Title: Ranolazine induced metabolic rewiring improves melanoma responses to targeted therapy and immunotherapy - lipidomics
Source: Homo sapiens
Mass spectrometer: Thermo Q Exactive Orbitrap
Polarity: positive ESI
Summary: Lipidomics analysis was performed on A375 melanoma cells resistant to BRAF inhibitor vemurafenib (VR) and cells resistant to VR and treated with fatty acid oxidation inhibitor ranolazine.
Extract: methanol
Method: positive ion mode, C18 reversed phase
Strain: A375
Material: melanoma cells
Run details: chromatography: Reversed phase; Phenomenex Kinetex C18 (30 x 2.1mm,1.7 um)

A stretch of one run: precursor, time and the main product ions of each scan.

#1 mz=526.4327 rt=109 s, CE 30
"m/z","интенсивность"
"89.0606","100"
"88.1129","80"
"184.0732","77"
"92.1008","63"
"104.1075","49"

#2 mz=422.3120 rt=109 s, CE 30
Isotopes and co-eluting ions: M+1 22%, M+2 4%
"m/z","интенсивность"
"95.0863","100"
"92.1032","76"
"69.0708","66"
"83.0865","64"
"215.1295","62"
"108.9514","55"
"377.0908","53"
"67.0553","53"
"368.4110","53"
"97.1015","51"
"57.0345","48"

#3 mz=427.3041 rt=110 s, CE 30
"m/z","интенсивность"
"427.3018","100"
"59.0613","85"
"324.3250","54"
"236.8312","37"
"92.1028","36"
"61.9873","35"
"394.4105","33"
"90.0760","30"

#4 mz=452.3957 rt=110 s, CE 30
"m/z","интенсивность"
"89.0604","100"
"92.1036","82"
"133.0860","60"
"280.2990","46"
"122.0646","39"
"93.8815","38"
"143.0950","37"
"80.0367","34"
"130.1430","34"

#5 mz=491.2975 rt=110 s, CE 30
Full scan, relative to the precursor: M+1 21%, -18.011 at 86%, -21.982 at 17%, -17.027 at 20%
"m/z","интенсивность"
"59.0613","100"
"92.1021","48"
"160.7573","25"
"66.1565","25"
"106.0138","24"
"110.7929","23"
"206.6736","23"
"63.3549","22"
"88.2233","19"

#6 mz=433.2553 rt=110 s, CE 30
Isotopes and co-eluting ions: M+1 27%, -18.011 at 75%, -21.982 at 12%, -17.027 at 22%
"m/z","интенсивность"
"59.0613","100"
"218.2404","22"
"342.1598","20"
"233.2897","20"
"283.0124","19"
"127.0478","18"
"282.8094","18"
"154.8638","16"
"50.0446","15"

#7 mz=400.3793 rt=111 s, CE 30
"m/z","интенсивность"
"311.2961","100"
"92.1026","73"
"88.1124","21"
"353.6755","21"
"116.9092","20"
"54.9766","16"
"85.9257","16"
"64.8996","13"

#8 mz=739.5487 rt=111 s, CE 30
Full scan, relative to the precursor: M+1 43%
"m/z","интенсивность"
"59.0613","100"
"92.1009","65"
"426.7177","48"
"246.0131","40"
"69.0876","38"
"75.0394","38"

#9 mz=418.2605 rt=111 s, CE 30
"m/z","интенсивность"
"191.1065","100"
"135.0809","66"
"59.0612","48"
"401.8083","42"
"88.1130","39"
"377.4420","39"

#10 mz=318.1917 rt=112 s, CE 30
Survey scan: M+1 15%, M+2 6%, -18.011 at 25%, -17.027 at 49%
"m/z","интенсивность"
"187.1895","100"
"99.0451","91"
"238.0833","85"
"303.2048","83"
"97.0879","76"
"52.9515","73"
"56.9317","71"
"56.8920","70"
"52.9488","69"

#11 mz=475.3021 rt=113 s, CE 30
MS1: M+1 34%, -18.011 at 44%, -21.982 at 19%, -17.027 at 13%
"m/z","интенсивность"
"59.0614","100"
"92.1006","20"
"92.1057","13"
"327.6778","11"
"381.0238","10"
"87.8807","9"

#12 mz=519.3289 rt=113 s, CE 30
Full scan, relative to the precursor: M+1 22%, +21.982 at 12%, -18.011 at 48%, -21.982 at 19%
"m/z","интенсивность"
"59.0614","100"
"341.1291","16"
"476.4845","15"
"108.9494","12"
"162.8670","11"

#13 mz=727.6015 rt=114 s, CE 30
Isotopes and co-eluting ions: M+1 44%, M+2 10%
"m/z","интенсивность"
"59.0614","100"
"92.1008","2"
"92.1068","2"

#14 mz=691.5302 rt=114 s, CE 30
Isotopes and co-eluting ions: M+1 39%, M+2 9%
"m/z","интенсивность"
"691.5303","100"
"92.1030","9"
"59.0614","5"
"453.3017","3"
"379.2647","3"
"111.9344","3"
"136.0856","3"
"75.0743","2"

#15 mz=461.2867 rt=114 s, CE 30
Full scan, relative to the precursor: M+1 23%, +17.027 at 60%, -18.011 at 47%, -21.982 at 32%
"m/z","интенсивность"
"59.0614","100"
"92.1026","28"
"275.7339","14"
"230.1842","13"
"70.9765","10"

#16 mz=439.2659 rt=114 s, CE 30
"m/z","интенсивность"
"59.0614","100"
"114.1227","12"
"137.0981","11"
"70.0700","10"

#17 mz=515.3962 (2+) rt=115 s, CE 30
"m/z","интенсивность"
"350.2581","100"
"231.1433","46"
"112.0286","19"
"387.2412","14"
"313.2038","11"
"223.0489","10"
"350.7589","8"
"92.1058","7"
"92.0999","6"
"313.2759","4"
"95.0862","4"
"770.5224","4"
"693.1369","3"
"131.0022","3"
"266.2103","3"
"994.0627","3"
"101.8042","3"
"141.0131","3"
"183.1307","3"
"95.1425","3"
"176.1698","3"

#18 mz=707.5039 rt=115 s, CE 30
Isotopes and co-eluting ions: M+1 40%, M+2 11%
"m/z","интенсивность"
"59.0612","100"
"208.7724","81"
"417.9479","75"
"384.2680","73"
"52.9184","59"

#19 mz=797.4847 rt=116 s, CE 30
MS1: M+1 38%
"m/z","интенсивность"
"467.2083","100"
"92.1043","21"
"59.0613","15"
"393.1717","15"
"356.2873","13"
"313.2032","13"
"157.9415","13"
"531.2253","13"
"277.9988","12"
"574.2861","12"
"172.9536","12"
"125.0153","10"
"56.0565","10"

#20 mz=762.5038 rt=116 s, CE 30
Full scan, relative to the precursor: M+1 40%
"m/z","интенсивность"
"313.2045","100"
"432.2260","63"
"331.2162","31"
"295.1928","27"
"91.9299","17"
"288.8362","16"
"101.9551","15"
"56.0878","12"

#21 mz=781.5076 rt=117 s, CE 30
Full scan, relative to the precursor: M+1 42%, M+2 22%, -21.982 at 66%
"m/z","интенсивность"
"451.2288","100"
"213.0007","98"
"59.0612","47"
"163.0121","39"
"288.2176","39"
"630.3865","38"
"344.8883","38"
"341.8107","36"
"66.9667","32"

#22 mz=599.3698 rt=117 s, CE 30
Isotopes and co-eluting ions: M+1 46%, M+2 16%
"m/z","интенсивность"
"59.0614","100"
"92.1030","13"
"190.7943","7"
"139.1749","6"
"102.0174","6"
"214.0513","6"
"85.0225","5"

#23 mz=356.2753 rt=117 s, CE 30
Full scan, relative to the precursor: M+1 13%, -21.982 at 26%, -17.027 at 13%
"m/z","интенсивность"
"92.1039","100"
"356.2723","67"
"52.9026","54"
"330.3750","51"
"192.8226","46"
"61.9126","45"

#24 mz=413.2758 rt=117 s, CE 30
"m/z","интенсивность"
"175.0453","100"
"353.2668","97"
"59.0613","68"
"92.1011","38"
"157.0670","33"
"101.0413","32"
"92.1063","26"
"199.8180","15"
"75.1074","15"
"328.1447","14"

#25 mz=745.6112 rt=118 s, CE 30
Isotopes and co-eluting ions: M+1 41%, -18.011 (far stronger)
"m/z","интенсивность"
"59.0614","100"
"92.1032","25"
"407.9258","18"
"527.7820","16"
"735.2222","16"
"162.0438","15"

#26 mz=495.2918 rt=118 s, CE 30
"m/z","интенсивность"
"59.0614","100"
"405.0892","13"
"105.0233","11"
"137.9315","11"
"336.2274","11"
"128.9748","11"
"92.0574","11"

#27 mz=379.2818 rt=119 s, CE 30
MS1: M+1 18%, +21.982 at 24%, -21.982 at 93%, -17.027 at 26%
"m/z","интенсивность"
"92.1027","100"
"379.2803","69"
"59.0613","67"
"233.1985","47"
"95.0863","43"
"375.9960","41"

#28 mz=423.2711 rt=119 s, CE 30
"m/z","интенсивность"
"59.0614","100"
"92.1052","29"
"258.7156","18"
"366.2865","18"
"70.0962","14"

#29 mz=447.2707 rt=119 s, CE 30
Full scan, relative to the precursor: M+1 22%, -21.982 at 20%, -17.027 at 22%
"m/z","интенсивность"
"59.0614","100"
"92.1016","18"
"202.2572","12"
"83.1015","11"
"87.0305","11"
"108.8953","10"
"78.1122","10"

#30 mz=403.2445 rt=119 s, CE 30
"m/z","интенсивность"
"59.0614","100"
"84.9403","17"
"294.8793","16"
"88.9575","15"
"314.1037","14"
"69.0596","12"
